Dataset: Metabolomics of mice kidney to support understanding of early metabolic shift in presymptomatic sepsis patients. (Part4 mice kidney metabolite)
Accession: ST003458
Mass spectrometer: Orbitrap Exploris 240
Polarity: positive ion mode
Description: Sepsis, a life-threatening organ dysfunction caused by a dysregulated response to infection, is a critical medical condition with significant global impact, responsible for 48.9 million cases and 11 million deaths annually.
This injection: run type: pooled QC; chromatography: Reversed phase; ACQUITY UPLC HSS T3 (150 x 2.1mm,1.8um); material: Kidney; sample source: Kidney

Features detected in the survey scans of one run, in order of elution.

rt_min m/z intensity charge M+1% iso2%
6.63 561.299 8.1e5 - - -
6.63 413.756 7.0e5 - - -
6.63 521.748 6.1e5 2 38 -
6.63 568.346 5.6e5 2 42 -
6.63 580.320 5.3e5 - - -
6.63 806.895 4.8e5 2 67 -
6.63 748.399 4.6e5 - - -
6.63 405.216 4.5e5 - - -
6.63 561.550 4.0e5 - - -
6.63 727.833 4.0e5 - - -
6.63 389.240 3.9e5 - - -
6.63 496.285 3.9e5 - - -
6.63 753.398 3.9e5 - - -
6.63 651.867 2.5e5 - - -
6.63 411.221 2.5e5 - - -
6.64 853.438 1.9e6 3 127 -
6.64 640.582 1.8e6 - - -
6.64 640.331 1.5e6 2 89 -
6.64 373.245 1.5e6 - - -
6.64 216.063 1.5e6 - - -
6.64 623.842 1.3e6 2 46 -
6.64 624.093 1.0e6 - - -
6.64 693.428 1.0e6 - - -
6.64 623.592 8.0e5 1 25 -
6.64 553.659 7.9e5 - - -
6.64 580.070 7.9e5 - - -
6.64 395.227 6.2e5 - - -
6.64 831.413 4.8e5 - - -
6.64 746.134 4.5e5 3 117 -
6.64 283.126 3.4e5 - - -
6.64 778.168 3.3e5 - - -
6.64 586.340 2.9e5 - - -
6.64 436.737 2.4e5 - - -
6.65 346.180 1.5e6 - - -
6.65 399.128 1.1e6 - - -
6.65 334.180 7.2e5 - - -
6.65 359.229 5.8e5 - - -
6.65 831.618 5.4e5 - - -
6.65 553.274 4.4e5 - - -
6.65 358.209 3.3e5 - - -
6.65 845.185 2.8e5 - - -
6.66 675.387 1.6e6 3 110 -
6.66 668.874 1.5e6 2 75 -
6.66 662.347 1.3e6 3 84 -
6.66 663.328 1.2e6 2 66 -
6.66 516.339 1.1e6 - - -
6.66 318.202 1.0e6 - - -
6.66 754.918 9.3e5 - - -
6.66 642.372 6.9e5 2 81 -
6.66 708.740 6.0e5 - - -
6.66 281.099 5.4e5 - - -
6.66 596.328 5.3e5 - - -
6.66 794.468 4.9e5 2 98 -
6.66 698.849 4.8e5 2 103 -
6.66 410.258 4.2e5 - - -
6.66 413.276 4.2e5 - - -
6.66 705.366 3.9e5 - - -
6.66 437.239 3.5e5 - - -
6.66 350.206 3.2e5 - - -
6.66 766.407 2.7e5 - - -
6.67 338.205 1.8e6 - - -
6.67 203.139 1.2e6 - - -
6.67 382.245 1.2e6 - - -
6.67 290.150 1.1e6 - - -
6.67 906.973 1.1e6 2 90 -
6.67 612.312 1.0e6 3 124 -
6.67 853.479 1.0e6 2 115 -
6.67 330.239 6.7e5 - - -
6.67 225.121 6.2e5 - - -
6.67 598.657 5.6e5 - - -
6.67 67.221 5.3e5 - - -
6.67 508.275 3.2e5 - - -
6.67 799.926 3.1e5 - - -
6.67 392.218 3.0e5 - - -
6.67 474.285 3.0e5 - - -
6.67 799.676 2.9e5 - - -
6.67 603.331 2.9e5 - - -
6.68 741.385 2.1e6 3 135 -
6.68 825.954 1.1e6 2 83 -
6.68 524.783 8.7e5 - - -
6.68 463.751 8.2e5 2 55 -
6.68 261.144 7.4e5 - - -
6.68 640.294 5.7e5 - - -
6.68 435.273 4.4e5 - - -
6.68 633.367 4.3e5 - - -
6.68 346.197 3.8e5 - - -
6.68 553.974 3.4e5 - - -
6.68 771.905 2.6e5 2 94 -
6.69 172.097 2.0e6 - - -
6.69 239.137 1.6e6 - - -
6.69 534.309 1.5e6 2 42 -
6.69 609.657 1.0e6 3 130 -
6.69 813.930 9.5e5 2 55 -
6.69 601.356 9.3e5 2 64 -
6.69 630.360 8.1e5 2 51 -
6.69 794.718 7.9e5 - - -
6.69 734.433 6.8e5 2 74 -
6.69 590.969 6.5e5 - - -
6.69 560.402 6.3e5 - - -
6.69 360.213 6.2e5 - - -
6.69 283.142 5.5e5 - - -
6.69 199.180 4.7e5 - - -
6.69 185.128 4.4e5 - - -
6.69 599.653 4.1e5 3 89 -
6.69 416.249 2.8e5 - - -
6.70 267.134 2.1e6 - - -
6.70 243.170 2.1e6 - - -
6.70 375.130 1.8e6 - - -
6.70 224.084 1.5e6 - - -
6.70 804.414 1.3e6 2 62 -
6.70 594.313 1.3e6 2 50 -
6.70 596.290 1.1e6 - - -
6.70 783.738 1.1e6 3 130 -
6.70 397.112 9.0e5 - - -
6.70 588.306 8.8e5 - - -
6.70 804.163 8.8e5 2 123 -
6.70 596.040 8.4e5 2 80 -
6.70 391.201 7.8e5 - - -
6.70 588.055 6.5e5 2 95 -
6.70 671.050 5.9e5 3 120 -
6.70 447.282 5.3e5 - - -
6.70 366.202 4.8e5 - - -
6.70 795.051 4.7e5 - - -
6.70 157.134 4.6e5 - - -
6.70 360.195 4.3e5 - - -
6.70 596.791 4.1e5 - - -
6.70 506.292 4.1e5 - - -
6.70 595.791 3.4e5 - - -
6.70 201.123 3.3e5 - - -
6.70 788.911 2.6e5 - - -
6.72 781.082 1.8e6 3 118 -
6.72 674.051 1.7e6 3 102 -
6.72 354.200 9.4e5 - - -
6.72 393.757 9.3e5 - - -
6.72 586.815 8.1e5 - - -
6.72 336.138 7.9e5 - - -
6.72 506.041 7.1e5 - - -
6.72 412.210 4.6e5 - - -
6.72 670.911 4.6e5 - - -
6.72 295.115 4.5e5 - - -
6.72 397.185 3.9e5 - - -
6.72 537.306 3.9e5 - - -
6.72 550.287 3.9e5 - - -
6.72 732.436 3.4e5 - - -
6.72 701.374 3.3e5 - - -
6.72 627.346 3.1e5 - - -
6.72 549.309 2.8e5 - - -
6.72 566.805 2.6e5 - - -
6.72 749.408 2.5e5 - - -
6.73 520.333 1.8e6 - - -
6.73 696.170 1.6e6 - - -
6.73 696.421 1.2e6 - - -
6.73 297.142 1.1e6 - - -
6.73 269.147 1.0e6 - - -
6.73 559.344 8.7e5 2 62 -
6.73 695.919 8.4e5 - - -
6.73 591.810 8.1e5 2 59 -
6.73 541.295 5.9e5 - - -
6.73 696.671 5.6e5 - - -
6.73 723.604 5.5e5 - - -
6.73 703.051 5.3e5 - - -
6.73 723.405 5.1e5 - - -
6.73 927.556 3.7e5 3 166 -
6.73 416.732 3.7e5 - - -
6.73 445.758 2.8e5 - - -
6.73 702.713 2.5e5 - - -
6.74 520.351 1.5e6 - - -
6.74 679.757 1.4e6 3 105 -
6.74 510.320 8.9e5 - - -
6.74 357.215 8.4e5 - - -
6.74 510.069 7.8e5 2 73 -
6.74 548.304 6.8e5 2 55 -
6.74 723.805 6.6e5 - - -
6.74 730.064 6.5e5 3 110 -
6.74 713.424 6.1e5 1 50 -
6.74 186.149 4.5e5 - - -
6.74 226.144 4.2e5 - - -
6.74 718.934 4.1e5 - - -
6.74 774.461 3.9e5 - - -
6.74 524.830 3.8e5 2 62 -
6.74 904.252 3.5e5 - - -
6.74 378.203 3.4e5 - - -
6.74 684.401 3.4e5 - - -
6.74 724.006 3.3e5 - - -
6.74 594.700 3.3e5 - - -
6.74 833.465 3.3e5 - - -
6.74 422.582 3.0e5 - - -
6.74 799.428 2.9e5 - - -
6.74 578.339 2.7e5 - - -
6.74 394.198 2.5e5 - - -
6.75 494.779 1.1e6 2 51 -
6.75 261.145 1.1e6 - - -
6.75 309.181 1.1e6 - - -
6.75 403.251 8.3e5 - - -
6.75 646.536 6.4e5 - - -
6.75 808.168 5.9e5 - - -
6.75 731.441 5.5e5 3 130 -
6.75 285.124 5.3e5 - - -
6.75 548.832 5.0e5 2 59 -
6.75 807.918 4.6e5 2 84 -
6.75 549.083 4.3e5 - - -
6.75 654.834 4.1e5 - - -
6.75 662.885 3.9e5 2 76 -
6.76 180.102 1.0e6 - - -
6.76 600.315 1.0e6 - - -
6.76 273.121 9.1e5 - - -
6.76 380.218 8.8e5 - - -
6.76 499.804 6.1e5 - - -
6.76 402.200 5.7e5 - - -
6.76 190.086 5.4e5 - - -
6.76 340.260 4.2e5 - - -
6.76 642.853 4.2e5 - - -
6.76 593.667 3.9e5 3 118 -
6.76 206.154 3.5e5 - - -
6.76 621.324 3.1e5 - - -
6.76 405.215 3.1e5 - - -
6.76 701.898 3.0e5 - - -
6.76 646.937 3.0e5 - - -
6.76 873.475 2.7e5 - - -
6.77 301.152 1.9e6 - - -
6.77 578.852 8.3e5 2 62 -
6.77 588.995 7.3e5 3 100 -
6.77 597.838 6.2e5 2 57 -
6.77 357.152 5.9e5 - - -
6.77 531.296 3.4e5 - - -
6.77 315.105 2.9e5 - - -
6.78 606.315 2.1e6 2 72 -
6.78 564.360 1.5e6 - - -
6.78 538.249 1.2e6 - - -
6.78 516.267 1.0e6 - - -
6.78 275.113 5.1e5 - - -
6.78 604.846 5.0e5 - - -
6.78 384.190 4.9e5 - - -
6.78 488.254 4.9e5 - - -
6.78 359.164 4.6e5 - - -
6.78 799.762 4.5e5 - - -
6.78 417.234 4.4e5 - - -
6.78 800.431 3.3e5 - - -
6.78 233.102 3.3e5 - - -
6.78 310.150 3.2e5 - - -
6.78 617.305 3.2e5 - - -
6.78 688.368 2.6e5 - - -
6.78 530.834 2.4e5 - - -
6.79 530.330 1.8e6 1 39 -
6.79 694.914 1.1e6 - - -
6.79 812.950 9.6e5 2 75 -
6.79 813.201 8.5e5 - - -
6.79 694.664 8.0e5 2 108 -
6.79 437.240 7.5e5 - - -
6.79 650.562 6.2e5 - - -
6.79 650.762 5.8e5 - - -
6.79 421.245 5.4e5 - - -
6.79 812.700 5.0e5 - - -
6.79 558.658 4.8e5 3 122 -
6.79 626.285 4.5e5 - - -
6.79 193.143 4.4e5 - - -
6.79 650.361 4.3e5 - - -
6.79 684.431 3.6e5 - - -
6.79 796.436 3.5e5 - - -
6.79 459.222 3.4e5 - - -
6.79 746.393 3.4e5 - - -
6.79 723.428 3.0e5 - - -
6.79 723.674 2.5e5 - - -
6.80 423.258 1.8e6 1 26 -
6.80 542.786 1.7e6 2 67 -
6.80 572.814 1.2e6 2 74 -
6.80 764.410 8.4e5 2 85 -
6.80 316.187 7.0e5 - - -
6.80 306.145 6.9e5 - - -
6.80 763.114 6.8e5 - - -
6.80 714.733 6.3e5 - - -
6.80 394.234 6.2e5 - - -
6.80 744.411 3.8e5 - - -
6.80 203.139 3.2e5 - - -
6.80 589.824 2.9e5 2 65 -
6.80 694.391 2.5e5 - - -
6.81 544.791 1.1e6 - - -
6.81 213.160 1.1e6 - - -
6.81 594.317 8.2e5 2 88 -
6.81 199.144 8.0e5 - - -
6.81 299.140 6.0e5 - - -
6.81 485.254 4.6e5 - - -
6.81 164.074 3.4e5 - - -
6.81 617.677 2.4e5 - - -
6.82 472.766 2.1e6 2 50 -
6.82 839.474 1.0e6 2 84 -
6.82 493.303 7.4e5 - - -
6.82 340.163 6.2e5 - - -
6.82 534.623 6.1e5 - - -
6.82 415.303 6.0e5 - - -
6.82 681.705 5.1e5 3 82 -
6.82 800.929 3.5e5 2 103 -
6.82 501.305 3.2e5 - - -
6.82 818.417 2.8e5 - - -
6.82 713.387 2.5e5 - - -
6.82 504.283 2.4e5 - - -
6.84 249.127 1.7e6 - - -
6.84 580.665 1.2e6 3 69 -
6.84 697.198 1.1e6 - - -
6.84 316.223 1.0e6 - - -
6.84 608.384 1.0e6 - - -
6.84 870.997 8.5e5 - - -
6.84 673.589 6.1e5 - - -
6.84 338.205 5.8e5 - - -
6.84 573.814 4.5e5 2 54 -
6.84 673.992 4.4e5 - - -
6.84 423.230 4.3e5 - - -
6.84 803.444 3.4e5 - - -
6.84 185.128 2.9e5 - - -
6.85 210.110 1.8e6 - - -
6.85 870.494 1.7e6 - - -
6.85 696.997 1.7e6 - - -
6.85 572.341 1.5e6 - - -
6.85 696.396 1.5e6 1 36 -
6.85 734.045 1.2e6 3 71 -
6.85 557.334 1.1e6 1 35 -
6.85 870.242 1.0e6 2 133 -
6.85 474.283 1.0e6 - - -
6.85 433.248 9.3e5 - - -
6.85 905.513 8.6e5 2 90 -
6.85 644.687 8.3e5 3 103 -
6.85 188.128 6.8e5 - - -
6.85 580.497 6.5e5 3 158 -
6.85 653.968 5.0e5 - - -
6.85 441.250 5.0e5 - - -
6.85 498.832 5.0e5 2 73 -
6.85 756.148 4.4e5 - - -
6.85 719.147 4.3e5 - - -
6.85 515.258 4.3e5 3 84 -
6.85 718.896 4.2e5 2 92 -
6.85 594.356 3.4e5 - - -
6.85 455.230 3.2e5 - - -
6.85 465.213 3.2e5 - - -
6.85 153.091 3.2e5 - - -
6.85 579.316 3.0e5 - - -
6.85 841.485 2.9e5 - - -
6.85 152.107 2.7e5 - - -
6.85 567.311 2.5e5 - - -
6.85 317.126 2.4e5 - - -
6.85 450.289 2.4e5 - - -
6.86 387.261 1.7e6 - - -
6.86 290.150 1.4e6 - - -
6.86 707.089 9.7e5 3 113 -
6.86 653.564 8.1e5 - - -
6.86 409.242 7.0e5 - - -
6.86 653.765 6.5e5 - - -
6.86 302.208 6.5e5 - - -
6.86 772.382 5.2e5 2 98 -
6.86 430.266 4.8e5 - - -
6.86 832.962 4.0e5 2 66 -
6.86 890.481 3.6e5 3 110 -
6.86 641.354 3.0e5 - - -
6.86 659.358 2.6e5 - - -
6.87 342.239 1.1e6 - - -
6.87 668.113 1.0e6 2 46 -
6.87 812.081 8.3e5 - - -
6.87 514.335 8.2e5 - - -
6.87 874.476 8.0e5 - - -
6.87 816.704 7.3e5 - - -
6.87 816.453 7.3e5 2 108 -
6.87 406.755 7.0e5 - - -
6.87 871.205 6.4e5 - - -
6.87 656.691 5.9e5 3 105 -
6.87 667.861 5.9e5 2 113 -
6.87 812.415 5.9e5 - - -
6.87 417.271 5.5e5 - - -
6.87 580.278 5.3e5 - - -
6.87 699.582 4.9e5 - - -
6.87 588.333 4.6e5 - - -
6.87 173.117 3.9e5 - - -
6.87 653.165 3.7e5 - - -
6.87 874.974 3.5e5 - - -
6.87 873.975 3.5e5 - - -
6.87 816.201 3.4e5 - - -
6.87 261.160 3.0e5 - - -
6.88 479.774 2.1e6 2 53 -
6.88 172.133 1.6e6 - - -
6.88 683.379 1.5e6 2 84 -
6.88 86.096 1.5e6 - - -
6.88 372.190 1.2e6 1 21 -
6.88 132.102 1.1e6 - - -
6.88 807.179 9.3e5 - - -
6.88 806.928 9.2e5 2 58 -
6.88 523.350 8.8e5 1 27 -
6.88 226.141 8.3e5 - - -
6.88 652.413 7.8e5 - - -
6.88 155.107 7.7e5 - - -
6.88 874.223 7.4e5 2 72 -
6.88 320.161 6.5e5 - - -
6.88 699.782 5.9e5 - - -
6.88 645.744 5.8e5 - - -
6.88 494.295 5.7e5 - - -
6.88 645.945 5.0e5 - - -
6.88 806.677 4.6e5 1 70 -
6.88 757.882 4.4e5 - - -
6.88 645.544 4.4e5 - - -
6.88 699.983 4.1e5 - - -
6.88 646.144 3.8e5 - - -
6.88 165.091 3.6e5 - - -
6.88 720.884 3.5e5 - - -
